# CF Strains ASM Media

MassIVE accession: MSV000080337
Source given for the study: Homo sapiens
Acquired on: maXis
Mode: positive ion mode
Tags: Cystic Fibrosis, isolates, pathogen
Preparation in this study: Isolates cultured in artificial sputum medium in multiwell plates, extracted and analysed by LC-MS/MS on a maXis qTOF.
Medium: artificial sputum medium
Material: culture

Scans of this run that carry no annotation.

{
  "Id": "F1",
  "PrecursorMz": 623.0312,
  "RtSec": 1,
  "msms": [[540.006, 999], [623.032, 974], [415.979, 408], [393.966, 365], [558.016, 341], [477.995, 333], [351.956, 266], [475.994, 240], [413.978, 193], [455.989, 191]]
}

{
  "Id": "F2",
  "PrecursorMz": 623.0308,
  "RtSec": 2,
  "msms": [[623.029, 999], [540.005, 669], [475.990, 407], [558.017, 254], [477.992, 251], [393.970, 219], [455.984, 147], [413.978, 141], [415.966, 113], [482.004, 108]]
}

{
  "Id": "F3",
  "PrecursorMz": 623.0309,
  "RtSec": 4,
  "msms": [[540.008, 999], [623.037, 636], [455.987, 307], [558.013, 245], [331.957, 217], [125.993, 193], [415.974, 159], [351.955, 149], [289.952, 145], [393.972, 131]]
}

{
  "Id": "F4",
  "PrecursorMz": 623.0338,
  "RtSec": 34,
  "msms": [[540.004, 999], [623.031, 942], [477.987, 704], [475.989, 312], [413.971, 288], [455.986, 274], [541.005, 262], [558.021, 242], [559.012, 206], [331.958, 180]]
}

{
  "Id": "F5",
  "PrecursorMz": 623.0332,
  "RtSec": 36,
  "msms": [[623.032, 999], [540.007, 891], [477.990, 629], [475.992, 468], [393.968, 377], [289.945, 322], [413.977, 312], [395.969, 242], [558.015, 240], [391.974, 231]]
}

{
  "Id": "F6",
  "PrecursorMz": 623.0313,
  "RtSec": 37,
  "msms": [[540.004, 999], [623.029, 895], [477.990, 452], [415.967, 450], [558.019, 394], [136.063, 327], [413.978, 322], [541.003, 248], [542.017, 248], [290.930, 221]]
}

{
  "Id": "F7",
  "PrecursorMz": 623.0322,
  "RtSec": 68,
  "msms": [[540.009, 999], [623.031, 968], [475.995, 552], [558.016, 531], [455.982, 429], [542.016, 398], [415.970, 348], [413.977, 332], [559.025, 288], [477.988, 267]]
}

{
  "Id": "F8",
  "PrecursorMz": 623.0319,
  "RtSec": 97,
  "msms": [[623.033, 999], [540.007, 764], [477.990, 446], [540.999, 309], [395.970, 289], [558.015, 233], [393.969, 200], [329.959, 198], [351.958, 182], [291.941, 154]]
}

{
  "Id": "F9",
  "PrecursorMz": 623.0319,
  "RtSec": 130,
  "msms": [[623.030, 999], [540.008, 610], [393.968, 523], [558.020, 417], [415.971, 326], [413.978, 162], [227.935, 157], [457.980, 154], [331.951, 149], [416.953, 149]]
}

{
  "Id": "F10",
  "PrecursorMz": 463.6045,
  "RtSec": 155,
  "msms": [[136.062, 999], [330.058, 171], [120.086, 158], [249.069, 155], [185.097, 151], [201.126, 146], [428.040, 146], [231.092, 142], [443.757, 142], [232.086, 140]]
}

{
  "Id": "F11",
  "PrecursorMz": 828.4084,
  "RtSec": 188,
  "msms": [[488.201, 999], [828.404, 350], [242.151, 249], [341.141, 237], [471.162, 202], [440.221, 199], [681.351, 179], [86.097, 177], [475.016, 177], [489.208, 177]]
}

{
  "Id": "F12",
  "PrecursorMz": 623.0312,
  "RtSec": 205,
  "msms": [[623.033, 999], [540.004, 944], [558.018, 306], [477.990, 296], [455.982, 258], [413.982, 234], [542.020, 186], [415.972, 180], [475.987, 180], [291.938, 165]]
}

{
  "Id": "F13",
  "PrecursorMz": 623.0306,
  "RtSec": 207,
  "msms": [[540.007, 999], [623.031, 832], [477.993, 648], [558.014, 515], [455.987, 365], [204.972, 303], [331.950, 272], [393.975, 243], [475.992, 212], [554.575, 205]]
}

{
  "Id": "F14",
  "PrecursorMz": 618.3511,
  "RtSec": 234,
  "msms": [[540.007, 999], [477.985, 574], [558.018, 454], [415.980, 360], [476.000, 338], [357.131, 276], [165.061, 265], [246.115, 254], [245.110, 251], [185.796, 243]]
}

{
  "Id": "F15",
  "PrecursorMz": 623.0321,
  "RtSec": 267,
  "msms": [[623.032, 999], [540.008, 940], [477.986, 571], [558.014, 293], [287.965, 281], [457.982, 276], [478.988, 276], [331.951, 273], [475.992, 250], [350.949, 231]]
}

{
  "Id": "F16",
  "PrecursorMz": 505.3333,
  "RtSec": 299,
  "msms": [[505.335, 999], [496.536, 134], [384.332, 125], [296.964, 119], [488.046, 117], [349.301, 111], [391.182, 105], [309.014, 104], [231.009, 102], [209.026, 100]]
}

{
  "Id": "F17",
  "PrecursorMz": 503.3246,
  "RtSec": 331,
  "msms": [[244.172, 999], [260.163, 548], [245.174, 192], [261.165, 182], [260.207, 117], [444.222, 97], [340.064, 90], [185.084, 86], [252.930, 85], [254.979, 77]]
}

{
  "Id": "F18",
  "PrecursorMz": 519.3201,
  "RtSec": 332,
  "msms": [[260.164, 999], [261.174, 364], [151.149, 113], [162.056, 111], [358.816, 106], [443.279, 104], [240.908, 99], [209.040, 97], [216.919, 92], [369.849, 90]]
}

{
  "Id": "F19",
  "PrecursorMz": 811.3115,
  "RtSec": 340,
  "msms": [[425.136, 999], [426.141, 341], [427.136, 130], [409.154, 77], [410.173, 76], [268.117, 45], [484.097, 40], [494.483, 38], [426.208, 37], [423.030, 36]]
}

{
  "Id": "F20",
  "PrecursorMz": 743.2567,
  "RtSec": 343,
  "msms": [[409.161, 999], [410.165, 291], [451.014, 119], [534.808, 108], [556.210, 102], [355.244, 99], [596.122, 92], [387.186, 89], [357.082, 88], [361.279, 88]]
}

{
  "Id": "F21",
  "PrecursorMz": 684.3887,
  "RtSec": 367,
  "msms": [[270.185, 999], [271.189, 327], [268.171, 121], [437.197, 78], [269.170, 52], [270.224, 51], [272.193, 34], [156.895, 27], [257.857, 24], [269.983, 22]]
}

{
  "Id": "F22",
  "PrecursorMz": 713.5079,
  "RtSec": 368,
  "msms": [[299.306, 999], [300.307, 273], [282.281, 183], [437.200, 161], [297.288, 126], [283.283, 122], [296.198, 68], [51.062, 51], [299.361, 50], [575.517, 48]]
}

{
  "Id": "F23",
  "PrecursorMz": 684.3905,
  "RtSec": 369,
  "msms": [[270.185, 999], [268.169, 145], [271.187, 135], [437.192, 113], [520.929, 52], [254.964, 49], [438.203, 47], [270.737, 46], [272.190, 38], [270.149, 38]]
}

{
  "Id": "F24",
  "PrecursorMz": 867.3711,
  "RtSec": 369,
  "msms": [[453.166, 999], [455.164, 372], [437.195, 307], [454.171, 268], [140.074, 88], [356.441, 82], [396.251, 82], [457.207, 77], [454.677, 76], [486.335, 74]]
}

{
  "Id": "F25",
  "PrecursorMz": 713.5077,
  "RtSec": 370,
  "msms": [[299.304, 999], [300.310, 351], [282.280, 331], [437.196, 233], [575.493, 150], [297.295, 132], [283.284, 104], [280.262, 102], [48.916, 88], [175.132, 83]]
}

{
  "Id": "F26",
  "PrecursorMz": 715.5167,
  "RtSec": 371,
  "msms": [[299.305, 999], [282.278, 251], [577.516, 223], [300.309, 196], [437.193, 149], [111.084, 135], [142.938, 122], [175.134, 121], [267.148, 121], [117.089, 119]]
}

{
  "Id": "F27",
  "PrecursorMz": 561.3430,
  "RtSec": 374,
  "msms": [[292.166, 999], [294.185, 390], [293.169, 171], [271.194, 123], [263.170, 121], [559.366, 120], [261.165, 114], [289.323, 109], [344.127, 109], [206.982, 103]]
}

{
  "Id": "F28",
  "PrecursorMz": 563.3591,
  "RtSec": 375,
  "msms": [[294.181, 999], [292.165, 853], [293.172, 367], [295.182, 180], [272.202, 170], [147.113, 126], [262.056, 124], [296.201, 122], [270.188, 118], [561.120, 118]]
}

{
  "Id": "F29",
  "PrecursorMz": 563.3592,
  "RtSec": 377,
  "msms": [[294.185, 999], [293.172, 435], [292.167, 433], [272.202, 289], [273.203, 186], [288.198, 112], [270.182, 106], [392.205, 103], [289.198, 101], [273.239, 99]]
}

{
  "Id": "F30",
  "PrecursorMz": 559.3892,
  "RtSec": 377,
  "msms": [[272.201, 999], [270.184, 900], [288.196, 879], [273.204, 336], [289.196, 316], [294.183, 231], [271.194, 176], [292.166, 175], [270.113, 102], [117.092, 98]]
}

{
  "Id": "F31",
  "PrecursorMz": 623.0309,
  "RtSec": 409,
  "msms": [[540.008, 999], [623.029, 838], [477.990, 422], [558.015, 383], [413.983, 319], [351.970, 283], [125.990, 268], [393.966, 217], [600.825, 212], [415.973, 188]]
}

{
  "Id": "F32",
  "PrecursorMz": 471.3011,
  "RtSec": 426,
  "msms": [[471.299, 999], [218.016, 116], [276.273, 114], [353.071, 112], [301.091, 108], [111.042, 106], [339.218, 103], [357.150, 101], [202.121, 97], [223.061, 97]]
}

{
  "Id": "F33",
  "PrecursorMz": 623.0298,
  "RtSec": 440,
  "msms": [[540.003, 999], [623.032, 871], [558.018, 413], [290.934, 214], [291.016, 214], [548.055, 211], [478.093, 191], [472.952, 189], [83.047, 186], [475.991, 186]]
}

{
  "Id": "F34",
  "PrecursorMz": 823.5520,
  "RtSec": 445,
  "msms": [[527.319, 999], [528.322, 301], [529.326, 101], [357.188, 31], [211.133, 23], [293.126, 22], [171.137, 20], [257.091, 17], [527.218, 15], [137.137, 14]]
}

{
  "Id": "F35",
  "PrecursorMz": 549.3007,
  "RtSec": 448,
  "msms": [[379.170, 999], [549.298, 113], [233.113, 110], [380.174, 110], [215.108, 85], [381.179, 78], [351.138, 75], [104.992, 73], [234.120, 58], [222.123, 52]]
}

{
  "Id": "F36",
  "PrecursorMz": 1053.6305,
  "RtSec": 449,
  "msms": [[549.299, 999], [550.302, 249], [379.167, 168], [527.319, 95], [551.307, 92], [1050.609, 73], [555.241, 69], [391.714, 67], [380.166, 65], [552.336, 65]]
}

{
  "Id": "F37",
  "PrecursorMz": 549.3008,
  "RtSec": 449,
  "msms": [[379.169, 999], [233.112, 174], [380.177, 148], [549.294, 112], [381.169, 94], [215.111, 61], [104.994, 49], [135.004, 49], [149.019, 49], [234.108, 49]]
}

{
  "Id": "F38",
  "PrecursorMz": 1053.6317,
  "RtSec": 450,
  "msms": [[549.301, 999], [550.302, 455], [431.094, 117], [947.020, 115], [551.405, 113], [551.300, 109], [379.170, 101], [549.215, 99], [536.267, 97], [546.386, 97]]
}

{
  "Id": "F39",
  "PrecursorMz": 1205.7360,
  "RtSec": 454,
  "msms": [[701.408, 999], [527.317, 435], [702.413, 243], [528.323, 113], [703.414, 90], [387.313, 85], [359.276, 54], [702.551, 52], [452.421, 45], [310.883, 43]]
}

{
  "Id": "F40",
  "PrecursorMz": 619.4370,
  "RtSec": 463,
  "msms": [[540.005, 999], [619.442, 677], [558.011, 327], [393.974, 288], [475.990, 260], [477.995, 249], [357.038, 218], [602.146, 210], [179.140, 185], [291.936, 185]]
}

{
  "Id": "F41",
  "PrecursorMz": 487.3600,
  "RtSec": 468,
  "msms": [[487.361, 999], [132.055, 156], [384.106, 129], [260.160, 119], [173.023, 114], [107.084, 112], [159.079, 110], [315.190, 110], [350.305, 110], [125.060, 106]]
}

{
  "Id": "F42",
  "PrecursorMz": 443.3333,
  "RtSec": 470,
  "msms": [[443.335, 999], [300.950, 207], [168.011, 192], [144.086, 151], [183.118, 139], [270.178, 132], [162.061, 130], [368.128, 130], [341.330, 127], [102.087, 122]]
}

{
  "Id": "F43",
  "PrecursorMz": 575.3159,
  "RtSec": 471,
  "msms": [[379.171, 999], [380.172, 167], [149.017, 163], [233.112, 156], [104.993, 153], [215.098, 104], [198.914, 98], [200.141, 75], [573.254, 75], [171.008, 68]]
}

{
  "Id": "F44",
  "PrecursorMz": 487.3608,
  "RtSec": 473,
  "msms": [[487.357, 999], [378.181, 167], [197.029, 162], [313.169, 157], [95.087, 145], [81.073, 135], [233.111, 127], [453.250, 127], [264.277, 120], [233.059, 117]]
}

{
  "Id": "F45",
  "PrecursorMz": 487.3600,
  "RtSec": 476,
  "msms": [[487.364, 999], [485.301, 186], [434.240, 167], [133.103, 157], [120.062, 154], [269.150, 149], [388.357, 143], [269.095, 140], [311.262, 138], [260.157, 135]]
}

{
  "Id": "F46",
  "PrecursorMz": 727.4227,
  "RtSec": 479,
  "msms": [[727.424, 999], [315.105, 276], [581.371, 183], [531.277, 173], [435.307, 160], [666.481, 159], [333.112, 141], [543.493, 126], [184.077, 125], [243.091, 108]]
}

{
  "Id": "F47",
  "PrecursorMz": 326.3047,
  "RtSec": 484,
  "msms": [[159.068, 999], [172.077, 567], [184.077, 415], [190.029, 388], [186.094, 345], [201.104, 285], [109.113, 262], [173.085, 236], [98.982, 232], [185.077, 229]]
}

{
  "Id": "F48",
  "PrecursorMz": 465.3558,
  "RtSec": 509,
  "msms": [[465.356, 999], [311.295, 365], [353.233, 343], [368.357, 244], [95.088, 207], [168.101, 178], [265.290, 165], [164.923, 150], [228.088, 148], [351.218, 148]]
}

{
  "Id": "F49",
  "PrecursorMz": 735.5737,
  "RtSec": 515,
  "msms": [[379.281, 999], [184.074, 660], [380.287, 385], [409.291, 256], [260.173, 101], [592.541, 92], [591.536, 82], [599.505, 78], [123.118, 75], [378.334, 67]]
}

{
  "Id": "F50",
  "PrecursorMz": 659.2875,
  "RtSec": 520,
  "msms": [[659.286, 999], [551.329, 228], [523.478, 131], [331.034, 110], [405.204, 106], [580.540, 106], [123.122, 102], [657.574, 102], [136.062, 100], [415.245, 97]]
}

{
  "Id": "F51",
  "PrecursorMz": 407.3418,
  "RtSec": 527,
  "msms": [[407.342, 999], [184.074, 502], [264.267, 284], [182.086, 176], [85.104, 154], [125.002, 126], [405.278, 124], [259.107, 122], [169.074, 120], [183.893, 120]]
}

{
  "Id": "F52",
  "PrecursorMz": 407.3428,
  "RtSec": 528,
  "msms": [[407.344, 999], [264.267, 331], [184.072, 308], [125.003, 306], [109.109, 156], [187.151, 150], [132.995, 144], [169.027, 134], [182.084, 132], [185.079, 130]]
}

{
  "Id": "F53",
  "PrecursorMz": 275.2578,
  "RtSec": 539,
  "msms": [[175.065, 999], [146.061, 424], [188.072, 268], [147.070, 233], [189.074, 210], [176.065, 154], [202.083, 150], [201.076, 148], [174.055, 142], [129.068, 138]]
}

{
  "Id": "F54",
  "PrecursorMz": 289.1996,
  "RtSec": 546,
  "msms": [[175.063, 999], [176.068, 222], [188.070, 218], [146.061, 156], [187.061, 126], [147.068, 125], [189.075, 96], [289.198, 96], [186.057, 55], [174.061, 53]]
}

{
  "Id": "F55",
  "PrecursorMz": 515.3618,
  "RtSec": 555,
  "msms": [[515.362, 999], [356.299, 324], [331.326, 301], [158.061, 282], [423.313, 199], [160.078, 192], [110.108, 180], [186.056, 176], [394.303, 169], [497.351, 169]]
}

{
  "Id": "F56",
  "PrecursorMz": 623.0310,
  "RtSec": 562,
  "msms": [[623.035, 999], [349.286, 448], [264.263, 373], [540.000, 293], [260.167, 289], [87.046, 281], [619.504, 258], [303.747, 246], [619.391, 246], [265.271, 234]]
}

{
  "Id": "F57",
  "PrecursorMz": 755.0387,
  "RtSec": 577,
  "msms": [[184.072, 999], [244.166, 405], [273.187, 362], [186.122, 329], [215.143, 289], [175.131, 237], [233.178, 217], [752.492, 196], [117.092, 179], [291.217, 149]]
}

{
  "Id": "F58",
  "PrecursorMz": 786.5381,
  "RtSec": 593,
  "msms": [[184.074, 999], [215.145, 308], [175.133, 289], [783.565, 285], [233.173, 267], [786.535, 225], [782.561, 186], [291.217, 163], [117.091, 161], [784.571, 138]]
}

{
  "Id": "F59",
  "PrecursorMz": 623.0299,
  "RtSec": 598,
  "msms": [[623.031, 999], [264.267, 995], [282.283, 402], [351.303, 402], [620.367, 348], [620.380, 313], [620.499, 295], [619.366, 287], [619.423, 284], [86.097, 277]]
}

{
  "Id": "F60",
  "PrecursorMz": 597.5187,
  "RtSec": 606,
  "msms": [[115.088, 999], [341.278, 722], [597.513, 521], [260.161, 361], [323.270, 336], [310.309, 318], [324.247, 287], [325.253, 249], [305.261, 231], [209.184, 216]]
}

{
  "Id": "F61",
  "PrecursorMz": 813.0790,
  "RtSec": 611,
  "msms": [[184.074, 999], [810.597, 431], [634.608, 401], [233.178, 369], [244.163, 309], [175.131, 300], [186.128, 275], [616.611, 261], [797.667, 250], [215.146, 209]]
}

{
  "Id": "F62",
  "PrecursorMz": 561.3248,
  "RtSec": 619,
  "msms": [[282.280, 999], [310.310, 998], [309.325, 477], [561.319, 440], [559.385, 394], [327.339, 299], [281.296, 235], [559.515, 218], [299.309, 209], [195.003, 119]]
}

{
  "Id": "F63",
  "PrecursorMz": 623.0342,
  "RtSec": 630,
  "msms": [[623.031, 999], [351.301, 987], [264.269, 899], [620.361, 715], [621.443, 627], [369.311, 452], [621.369, 431], [619.364, 418], [621.525, 410], [238.216, 305]]
}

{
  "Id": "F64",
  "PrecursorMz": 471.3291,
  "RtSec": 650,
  "msms": [[210.058, 999], [190.034, 391], [471.324, 208], [120.046, 144], [192.044, 108], [211.061, 107], [191.033, 75], [329.173, 64], [95.099, 60], [443.137, 58]]
}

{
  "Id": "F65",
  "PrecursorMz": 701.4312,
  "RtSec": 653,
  "msms": [[184.074, 999], [701.428, 877], [264.271, 334], [175.132, 101], [265.275, 99], [563.511, 95], [360.038, 88], [561.491, 86], [225.221, 84], [669.525, 84]]
}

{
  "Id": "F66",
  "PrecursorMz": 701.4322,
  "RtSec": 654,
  "msms": [[184.075, 999], [701.429, 712], [264.270, 547], [286.180, 221], [185.075, 203], [265.271, 176], [520.510, 162], [599.501, 139], [643.528, 130], [563.504, 125]]
}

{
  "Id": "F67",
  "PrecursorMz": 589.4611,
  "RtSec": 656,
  "msms": [[587.551, 999], [310.311, 268], [252.276, 137], [273.179, 111], [245.039, 104], [309.329, 103], [587.628, 103], [265.274, 93], [327.345, 89], [528.356, 89]]
}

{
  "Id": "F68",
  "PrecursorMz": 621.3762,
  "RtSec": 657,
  "msms": [[619.367, 999], [264.269, 686], [351.306, 641], [621.385, 621], [313.183, 557], [618.589, 532], [619.448, 532], [331.964, 522], [369.309, 428], [477.982, 422]]
}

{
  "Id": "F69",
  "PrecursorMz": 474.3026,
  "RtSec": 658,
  "msms": [[210.058, 999], [474.297, 396], [190.032, 316], [472.331, 217], [321.287, 148], [211.057, 133], [120.045, 131], [427.272, 131], [157.087, 122], [249.060, 122]]
}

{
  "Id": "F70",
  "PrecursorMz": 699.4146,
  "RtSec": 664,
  "msms": [[699.416, 999], [184.072, 246], [264.262, 150], [286.185, 97], [87.046, 78], [643.535, 75], [157.119, 70], [120.979, 69], [181.119, 66], [264.290, 66]]
}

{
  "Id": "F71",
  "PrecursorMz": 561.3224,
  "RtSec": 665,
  "msms": [[559.518, 999], [561.327, 891], [559.378, 614], [310.311, 378], [282.285, 367], [514.380, 199], [264.287, 160], [331.967, 160], [236.232, 144], [500.414, 140]]
}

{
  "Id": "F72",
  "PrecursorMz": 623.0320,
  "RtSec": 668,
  "msms": [[351.300, 999], [620.358, 705], [115.087, 472], [369.309, 451], [133.101, 298], [237.224, 289], [370.304, 277], [388.322, 274], [623.028, 268], [506.426, 242]]
}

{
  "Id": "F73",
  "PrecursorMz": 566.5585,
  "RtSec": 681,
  "msms": [[282.281, 999], [310.311, 675], [299.309, 384], [264.269, 377], [283.281, 308], [327.342, 232], [265.264, 204], [252.265, 169], [90.058, 145], [564.520, 143]]
}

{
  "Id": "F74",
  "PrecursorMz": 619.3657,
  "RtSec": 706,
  "msms": [[619.365, 999], [97.108, 290], [573.357, 275], [500.393, 259], [95.084, 255], [540.058, 244], [559.018, 233], [476.006, 229], [115.096, 225], [203.134, 225]]
}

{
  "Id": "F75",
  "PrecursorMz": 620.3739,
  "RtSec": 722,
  "msms": [[620.371, 999], [618.589, 912], [267.123, 429], [222.871, 422], [450.369, 362], [592.610, 362], [601.021, 362], [280.273, 308], [615.853, 308], [249.254, 302]]
}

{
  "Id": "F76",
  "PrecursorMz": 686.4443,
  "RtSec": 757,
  "msms": [[560.500, 999], [561.503, 298], [561.546, 176], [497.289, 124], [684.067, 117], [407.115, 115], [459.292, 113], [233.179, 107], [683.606, 104], [195.856, 98]]
}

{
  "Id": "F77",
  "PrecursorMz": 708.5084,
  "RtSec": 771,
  "msms": [[607.390, 999], [663.449, 950], [551.324, 888], [495.268, 613], [664.452, 613], [608.394, 548], [552.329, 306], [497.273, 183], [665.456, 174], [440.212, 146]]
}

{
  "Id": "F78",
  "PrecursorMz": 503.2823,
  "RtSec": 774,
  "msms": [[503.283, 999], [457.271, 204], [223.150, 141], [341.193, 141], [411.265, 135], [206.979, 126], [168.010, 118], [501.078, 116], [458.290, 103], [369.032, 95]]
}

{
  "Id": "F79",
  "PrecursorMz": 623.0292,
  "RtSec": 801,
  "msms": [[623.035, 999], [369.312, 673], [415.970, 624], [539.998, 619], [558.014, 619], [351.296, 451], [352.286, 434], [106.125, 402], [477.993, 402], [147.011, 369]]
}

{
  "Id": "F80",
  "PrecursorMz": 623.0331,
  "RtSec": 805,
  "msms": [[623.031, 999], [477.986, 567], [540.011, 503], [393.970, 304], [558.013, 304], [602.029, 265], [413.964, 218], [455.985, 218], [457.980, 190], [415.970, 188]]
}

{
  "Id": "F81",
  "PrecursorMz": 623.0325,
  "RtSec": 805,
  "msms": [[623.035, 999], [540.003, 966], [477.991, 451], [558.015, 445], [457.985, 412], [393.968, 406], [475.991, 343], [369.316, 331], [351.308, 277], [287.951, 253]]
}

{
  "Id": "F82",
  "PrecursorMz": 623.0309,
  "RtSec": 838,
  "msms": [[623.031, 999], [540.009, 938], [477.991, 372], [269.929, 214], [558.023, 208], [393.972, 198], [125.995, 189], [541.015, 171], [475.999, 168], [245.942, 135]]
}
